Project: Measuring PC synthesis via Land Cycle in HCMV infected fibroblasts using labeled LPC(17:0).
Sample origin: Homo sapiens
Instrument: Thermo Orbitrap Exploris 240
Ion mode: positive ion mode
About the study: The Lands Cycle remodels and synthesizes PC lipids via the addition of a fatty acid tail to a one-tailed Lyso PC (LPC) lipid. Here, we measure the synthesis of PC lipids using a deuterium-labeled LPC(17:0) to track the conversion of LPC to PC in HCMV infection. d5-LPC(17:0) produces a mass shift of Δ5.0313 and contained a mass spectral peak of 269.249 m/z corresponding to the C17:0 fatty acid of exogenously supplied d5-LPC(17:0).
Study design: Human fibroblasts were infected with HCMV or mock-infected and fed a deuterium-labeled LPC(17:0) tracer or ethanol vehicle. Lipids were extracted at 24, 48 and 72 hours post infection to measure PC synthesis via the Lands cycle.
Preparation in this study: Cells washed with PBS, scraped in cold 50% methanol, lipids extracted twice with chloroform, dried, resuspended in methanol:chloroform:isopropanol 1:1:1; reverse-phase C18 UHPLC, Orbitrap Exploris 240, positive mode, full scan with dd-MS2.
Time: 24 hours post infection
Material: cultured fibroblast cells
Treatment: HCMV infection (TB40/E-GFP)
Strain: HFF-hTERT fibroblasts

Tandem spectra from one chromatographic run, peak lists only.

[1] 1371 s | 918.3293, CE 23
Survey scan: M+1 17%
  Peak m/z      I [%]
---------------------
  202.0894        100
  228.9651         83
  237.9080         61
  710.8663         52

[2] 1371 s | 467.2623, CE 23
  Peak m/z      I [%]
---------------------
  434.3990        100
   97.9218         98
  167.1732         95
  395.1723         87

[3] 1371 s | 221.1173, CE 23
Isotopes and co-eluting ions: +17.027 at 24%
  Peak m/z      I [%]
---------------------
  221.1172        100
   90.9767         15
  101.9165          7
   91.0711          7
   86.1100          6
   71.9927          6
   63.0278          6
   95.0664          5
   54.9235          5
   51.9107          5

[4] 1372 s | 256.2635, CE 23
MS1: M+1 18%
  Peak m/z      I [%]
---------------------
  256.2633        100
  256.1844          1

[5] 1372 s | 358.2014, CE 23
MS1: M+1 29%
  Peak m/z      I [%]
---------------------
  202.0893        100
  203.0815         87
  228.9653         86
  358.2003         70
  168.0291         59
  299.8503         54
  244.7737         53
  218.8789         53
  262.2172         52
  108.9455         48
   77.0216         47
  105.8719         45

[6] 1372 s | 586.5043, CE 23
  Peak m/z      I [%]
---------------------
   88.9782        100
  164.9207         96
  558.7190         92
  360.2837         89
  550.4037         89
  312.3680         86
   97.0060         84
  233.9442         83
  198.2139         81
   70.0670         76
  284.3506         73
  158.0195         73
   79.9398         70

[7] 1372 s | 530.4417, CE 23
  Peak m/z      I [%]
---------------------
  349.9733        100
  302.8775         90
  193.9374         86
  395.7921         79
   81.9153         72
   65.9076         70

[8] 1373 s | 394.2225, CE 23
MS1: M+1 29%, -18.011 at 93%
  Peak m/z      I [%]
---------------------
  228.9671        100
   57.8908        100
   65.0871         80
  336.3321         78
   69.0703         74
   57.9637         71

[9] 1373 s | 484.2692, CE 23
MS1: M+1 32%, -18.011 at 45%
  Peak m/z      I [%]
---------------------
  484.2735        100
  202.0894         40
  117.0954         25
  150.8466         24
  420.0863         23
  117.8622         22
  288.3569         22
  129.9259         21
  325.3544         21
  267.0339         20

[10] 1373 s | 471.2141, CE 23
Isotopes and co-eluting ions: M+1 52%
  Peak m/z      I [%]
---------------------
  471.2141        100
  228.9715         76
  228.9562         32
  357.9082         17
  387.1482         16
   79.0856         15
  299.7725         14

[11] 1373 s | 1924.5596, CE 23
  Peak m/z      I [%]
---------------------
  202.0782        100
  170.3901         21
  544.2722         20
 1125.6622         20
  178.0524         18
 1560.6759         18
 1754.1318         18
  356.1063         17
  402.2851         16
  242.6641         15
  283.4546         15

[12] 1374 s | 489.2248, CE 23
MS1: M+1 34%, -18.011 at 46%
  Peak m/z      I [%]
---------------------
  489.2250        100
  202.0776         24
  400.9867          6
  174.2069          5
  116.1151          5
   56.0530          4

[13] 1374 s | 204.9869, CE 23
  Peak m/z      I [%]
---------------------
  204.9866        100
  202.0777         93
   88.9783         21
  125.9891         20
  189.1815         17
   84.9601         17
  202.0019         15

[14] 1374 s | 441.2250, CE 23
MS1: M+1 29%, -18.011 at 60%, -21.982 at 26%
  Peak m/z      I [%]
---------------------
  441.2244        100
  202.0775         18
  400.3940          3
  124.8931          3
  433.5334          3

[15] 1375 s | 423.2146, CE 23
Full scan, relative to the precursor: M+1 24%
  Peak m/z      I [%]
---------------------
  423.2142        100
  202.0776         35
  174.1344          5
   95.1307          5
   65.9704          5
   66.0528          5
  413.4901          5

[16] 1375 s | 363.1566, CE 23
  Peak m/z      I [%]
---------------------
  363.1569        100
  202.0776         81
  228.9622         27
   83.0304         13
   53.0616         13

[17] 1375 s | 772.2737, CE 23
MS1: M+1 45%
  Peak m/z      I [%]
---------------------
  202.0778        100
  203.0821         21
  170.8813         20
   94.9411         19
  246.7630         18
   81.9766         17
  337.7884         17
  290.2945         17

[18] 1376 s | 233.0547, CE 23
  Peak m/z      I [%]
---------------------
  202.0773        100
  233.0547         81
  203.0797         21
  136.8511         19
  143.0154         18

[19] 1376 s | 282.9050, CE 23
  Peak m/z      I [%]
---------------------
  109.9585        100
  119.1458         93
  105.0130         89
   91.8631         84

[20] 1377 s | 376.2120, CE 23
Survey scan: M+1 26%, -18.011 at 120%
  Peak m/z      I [%]
---------------------
  228.9655        100
   67.5130         65
   66.3119         63
   86.8139         58
  181.4060         54
  317.5084         54
   86.3758         52
  289.9770         49
  144.4150         48

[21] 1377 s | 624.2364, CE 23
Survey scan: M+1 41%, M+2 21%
  Peak m/z      I [%]
---------------------
  550.9822        100
  268.7390         86
  105.0636         84
  430.8589         81

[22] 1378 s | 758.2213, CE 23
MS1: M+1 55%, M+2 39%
  Peak m/z      I [%]
---------------------
  299.0615        100
  429.0882         59
  503.1073         53
  415.0369         49
  355.0703         43
  359.0281         36
  281.0510         34
  225.0433         14
  239.0957         13
  341.0190         12
  221.0846         10
  202.0894          9
  149.0450          8
  295.1031          7
  489.0541          6
   98.0106          6
  228.9700          5
  752.2827          5
  719.3178          5

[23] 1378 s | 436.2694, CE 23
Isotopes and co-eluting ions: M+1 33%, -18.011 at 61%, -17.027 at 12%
  Peak m/z      I [%]
---------------------
  228.9686        100
   68.4425         94
  195.0892         93
   67.7114         84
  295.5088         78
   98.4407         77
  146.6815         76
   87.4778         69
   65.6501         68
   98.3301         66
   68.6943         66

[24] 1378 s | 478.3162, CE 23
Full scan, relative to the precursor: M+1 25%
  Peak m/z      I [%]
---------------------
  202.0895        100
  129.0582         66
  106.0933         57
   50.9563         54
  163.0424         54
  165.1983         53
   84.0910         50

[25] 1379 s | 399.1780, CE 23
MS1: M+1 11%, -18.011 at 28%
  Peak m/z      I [%]
---------------------
  399.1776        100
   68.9802          2
   50.9589          2
  186.8227          2
  174.9889          2
   79.0205          2
  143.1479          1

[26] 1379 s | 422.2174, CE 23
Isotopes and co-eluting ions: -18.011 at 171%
  Peak m/z      I [%]
---------------------
  228.9694        100
  242.5785         69
  341.5117         69
   78.6042         68
  388.5043         65
   54.8508         63
   55.4642         62
  107.4089         61
   97.0497         61
   67.5280         60
   57.8183         59
  199.0476         57

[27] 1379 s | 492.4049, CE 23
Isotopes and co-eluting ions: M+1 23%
  Peak m/z      I [%]
---------------------
  223.1526        100
  215.8824         98
   64.8980         88
  160.9447         87
  237.1406         81

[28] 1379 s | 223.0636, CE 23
  Peak m/z      I [%]
---------------------
  223.0632        100
  162.8970         26
   77.6912         23
   92.4292         22
   77.5912         22
  145.6837         22
  163.2397         22
   54.3571         21
  165.5526         21
   97.1916         20

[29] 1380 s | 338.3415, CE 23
  Peak m/z      I [%]
---------------------
  338.3423        100
  228.9662         92
  139.9563         39
  218.1537         35

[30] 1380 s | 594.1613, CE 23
  Peak m/z      I [%]
---------------------
  202.0894        100
  228.9675         90
  383.4448         71
  244.0853         64
   99.9808         57
  497.4561         52
  585.1386         51
  438.4154         51
  149.8813         50
   80.0185         49
